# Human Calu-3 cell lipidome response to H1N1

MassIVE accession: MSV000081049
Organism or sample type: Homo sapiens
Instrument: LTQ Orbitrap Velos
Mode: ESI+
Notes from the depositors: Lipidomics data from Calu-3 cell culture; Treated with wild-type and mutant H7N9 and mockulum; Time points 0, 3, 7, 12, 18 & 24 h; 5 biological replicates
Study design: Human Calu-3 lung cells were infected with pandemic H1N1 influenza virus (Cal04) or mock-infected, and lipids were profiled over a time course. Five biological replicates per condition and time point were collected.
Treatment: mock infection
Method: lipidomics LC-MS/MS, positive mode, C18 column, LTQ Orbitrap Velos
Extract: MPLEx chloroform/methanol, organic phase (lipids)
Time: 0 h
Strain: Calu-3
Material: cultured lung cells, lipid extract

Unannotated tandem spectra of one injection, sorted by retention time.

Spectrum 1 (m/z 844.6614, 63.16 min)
184.0188;100%  185.0358;25%  186.0939;8%  464.4861;10%  490.3795;4%  537.6555;4%  659.6484;49%  660.5095;6%  703.6523;3%  707.6995;7%  746.5970;3%  785.6710;66%  787.0875;8%  801.7615;4%  826.6715;21%  828.0424;3%

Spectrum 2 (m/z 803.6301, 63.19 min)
183.9879;38%  184.9424;8%  186.0772;5%  661.7456;4%  662.6906;100%  705.6084;4%  707.4506;24%  708.5448;7%  760.7247;5%  785.6838;6%

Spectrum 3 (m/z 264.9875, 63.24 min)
222.9767;100%  223.9782;53%  224.9789;9%  264.9875;42%

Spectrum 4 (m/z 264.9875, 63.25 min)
111.1177;9%  123.1671;13%  137.1520;11%  147.8145;6%  149.1382;9%  163.1743;9%  169.0786;5%  177.1344;5%  181.1653;8%  207.2541;10%  209.2461;6%  216.0891;4%  219.2703;21%  221.0426;10%  223.0684;8%  246.1226;5%  247.2788;100%  248.1368;12%

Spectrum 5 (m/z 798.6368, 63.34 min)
184.0226;8%  615.7661;4%  738.6287;12%  739.6364;100%

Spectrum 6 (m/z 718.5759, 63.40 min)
183.9892;100%  478.3771;4%  577.5747;20%  593.4281;4%  699.8848;4%  700.7429;6%  701.5367;5%

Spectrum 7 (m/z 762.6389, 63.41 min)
184.0006;73%  185.0602;46%  198.9900;22%  412.1041;13%  481.3100;11%  511.1945;17%  617.6401;100%  631.7123;13%  638.7664;69%  639.6568;98%  642.7565;16%  650.5971;10%  698.3621;11%  731.4479;19%  743.8309;13%  744.8378;21%  745.9132;14%  751.2498;11%

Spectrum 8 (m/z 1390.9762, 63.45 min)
431.2646;20%  590.0272;30%  774.4202;32%  796.7909;22%  812.8080;19%  937.1412;22%  938.9497;30%  1037.0452;20%  1244.8127;18%  1250.2477;19%  1274.5946;24%  1315.6744;26%  1330.3591;35%  1331.7550;35%  1334.2375;22%  1355.2523;25%  1371.2570;19%  1373.2517;100%

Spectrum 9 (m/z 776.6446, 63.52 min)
184.0322;100%  185.0394;27%  186.0349;10%  652.6980;3%

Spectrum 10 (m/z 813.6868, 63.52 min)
184.0819;64%  207.9874;24%  490.3317;9%  529.5130;10%  605.5715;9%  606.6727;27%  628.7332;7%  629.6400;7%  715.6578;28%  726.7642;20%  753.6538;18%  754.5791;100%  770.4580;9%  783.6305;17%  784.7234;7%  795.5469;44%  796.4985;7%  804.1829;14%

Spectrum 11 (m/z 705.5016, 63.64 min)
184.0731;15%  327.0779;22%  453.2188;61%  579.3596;100%  705.5009;82%

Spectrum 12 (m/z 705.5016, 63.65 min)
453.2725;11%  579.4363;100%  580.3874;7%

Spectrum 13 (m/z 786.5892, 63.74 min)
184.0569;95%  373.1914;15%  430.2802;16%  503.2400;38%  505.1823;58%  530.7694;12%  532.5530;19%  533.9304;10%  549.4059;11%  603.7289;16%  617.9119;14%  640.7560;32%  663.8121;10%  670.4451;26%  727.9528;100%  760.4021;15%  767.8909;11%  768.9673;52%

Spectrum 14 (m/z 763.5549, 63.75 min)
184.1506;9%  581.9432;5%  617.6528;14%  618.6729;68%  619.5328;5%  623.6995;3%  639.6049;14%  640.7061;100%  641.6072;5%  666.6393;3%  705.6174;4%  706.7773;12%  707.5822;6%  718.6085;5%  728.3291;6%  732.3883;6%  746.3412;8%  747.4055;5%

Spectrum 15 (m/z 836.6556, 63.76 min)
146.9818;16%  654.6152;100%  778.6079;34%

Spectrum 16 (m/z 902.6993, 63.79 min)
183.9561;100%  464.5239;9%  492.4426;8%  493.3921;20%  494.4310;9%  518.7707;6%  577.9384;6%  617.7274;7%  719.6892;6%  756.1060;6%  761.7988;19%  815.6605;7%  839.7911;7%  842.6694;15%  843.7168;39%  859.7159;13%  883.9020;13%  885.0210;26%

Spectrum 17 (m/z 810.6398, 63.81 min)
95.0858;5%  109.1016;3%  120.9667;3%  146.9818;89%  184.0733;100%  207.9983;17%  264.2683;13%  337.2746;7%  363.2899;10%  391.3213;6%  419.3527;4%  603.5314;4%  605.5248;10%  605.6019;19%  627.5188;21%  627.6073;10%  751.5641;49%  810.6309;4%

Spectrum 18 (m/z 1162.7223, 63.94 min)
352.1837;17%  503.4793;18%  549.2941;19%  559.4385;16%  572.2360;23%  642.8876;29%  780.9591;17%  837.6074;33%  886.1106;21%  1021.9711;25%  1088.9072;24%  1103.4984;37%  1113.3214;33%  1118.6542;17%  1120.7672;24%  1126.1091;20%  1135.6321;41%  1144.8336;100%

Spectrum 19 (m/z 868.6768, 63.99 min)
184.0565;77%  462.3368;14%  464.3649;100%  465.3594;19%  490.3584;30%  563.5391;14%  572.3044;15%  584.3124;28%  661.6632;19%  683.7081;41%  770.6647;40%  783.8436;15%  809.7026;52%  825.8865;23%  826.9397;15%  831.8910;20%  849.7428;18%  850.5769;38%

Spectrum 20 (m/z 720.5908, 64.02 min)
184.0232;100%  184.9799;12%  401.3841;3%  454.2773;9%  467.4431;4%  468.2599;3%  496.5834;4%  579.5795;10%  580.4523;43%  581.4866;12%  593.4159;13%  594.4449;63%  595.5511;18%  677.6613;6%  692.6638;3%  702.9351;20%  703.9308;6%

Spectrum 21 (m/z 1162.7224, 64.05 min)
589.4700;29%  782.7073;35%  837.9344;41%  854.7421;32%  884.8573;53%  932.6094;28%  958.6797;46%  1002.8542;36%  1005.7939;39%  1104.7229;57%  1105.5648;33%  1120.8636;29%  1130.0029;34%  1138.9594;55%  1146.3185;61%  1147.1396;100%  1148.1598;42%  1155.7963;48%

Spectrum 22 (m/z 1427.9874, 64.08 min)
577.9977;53%  824.5975;39%  851.7111;100%  856.6439;98%  867.3899;38%  990.6404;55%  1119.7976;40%  1145.9738;38%  1217.3101;35%  1278.0535;71%  1340.8334;43%  1356.7163;52%  1379.0720;51%  1385.6677;49%  1392.2545;34%  1406.6523;34%  1409.4204;33%  1410.3259;80%

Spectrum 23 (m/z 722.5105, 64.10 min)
184.0014;100%  185.0140;25%  186.0037;4%  455.4719;4%  581.5026;3%  594.5005;3%  595.4130;7%  703.7351;41%  704.8560;31%  705.6010;32%

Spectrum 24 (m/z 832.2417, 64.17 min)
149.0449;36%  167.0555;9%  184.0731;9%  221.0844;45%  225.0428;19%  239.0949;21%  281.0511;32%  285.0098;25%  299.0617;47%  341.0180;15%  344.9767;8%  355.0702;100%  359.0285;26%  400.9846;9%  415.0369;22%  418.9948;6%  429.0883;6%

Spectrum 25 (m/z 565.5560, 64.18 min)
113.1009;7%  127.1572;13%  141.1775;16%  155.1492;17%  169.1587;22%  183.1273;24%  197.1720;18%  239.1875;20%  253.2895;51%  257.2696;9%  281.3264;19%  291.2905;38%  297.1951;35%  299.3327;9%  309.2502;100%  523.5624;7%  547.5395;13%  548.4415;12%

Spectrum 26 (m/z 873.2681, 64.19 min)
184.0926;14%  283.0337;5%  464.5431;6%  490.3751;8%  492.4226;29%  493.5573;21%  494.5649;7%  593.3214;7%  599.5911;33%  631.5875;5%  688.7078;34%  690.5966;6%  732.8500;7%  775.8102;14%  813.6390;68%  814.7278;100%  855.0170;17%  855.8395;13%

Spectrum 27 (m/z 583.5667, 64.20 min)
311.3436;18%  317.3047;13%  323.2686;8%  327.2492;11%  341.0985;18%  401.4453;12%  429.1737;8%  463.3971;12%  470.4584;10%  500.4351;8%  505.0836;10%  523.4862;36%  525.4113;28%  538.4025;14%  555.7399;26%  560.9899;15%  565.4423;100%  566.1627;16%

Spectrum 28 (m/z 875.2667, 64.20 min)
493.3801;5%  565.5298;4%  591.3691;3%  690.8967;5%  691.7207;5%  692.7623;8%  733.6995;40%  734.7382;21%  751.7737;5%  788.5780;4%  815.6534;100%  816.7412;55%  831.6520;36%  832.6991;25%  856.8392;5%  857.8621;5%

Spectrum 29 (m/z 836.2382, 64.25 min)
146.9814;29%  149.0448;58%  151.0416;26%  184.0730;28%  221.0842;43%  225.0430;28%  239.0952;26%  281.0497;25%  299.0606;39%  301.0592;36%  355.0705;58%  356.0700;63%  357.0677;100%  358.0684;38%  359.0633;28%  361.0267;30%  653.4860;27%  653.6011;28%

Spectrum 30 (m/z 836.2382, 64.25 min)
268.9983;6%  280.9902;14%  282.0612;12%  283.0858;18%  284.1696;6%  355.0519;49%  356.1289;49%  357.0499;100%  358.0419;41%  359.1117;34%  431.0910;10%  505.2177;17%  506.1327;8%  507.1328;10%  653.6470;18%  776.6359;88%  777.6051;75%  818.9188;15%
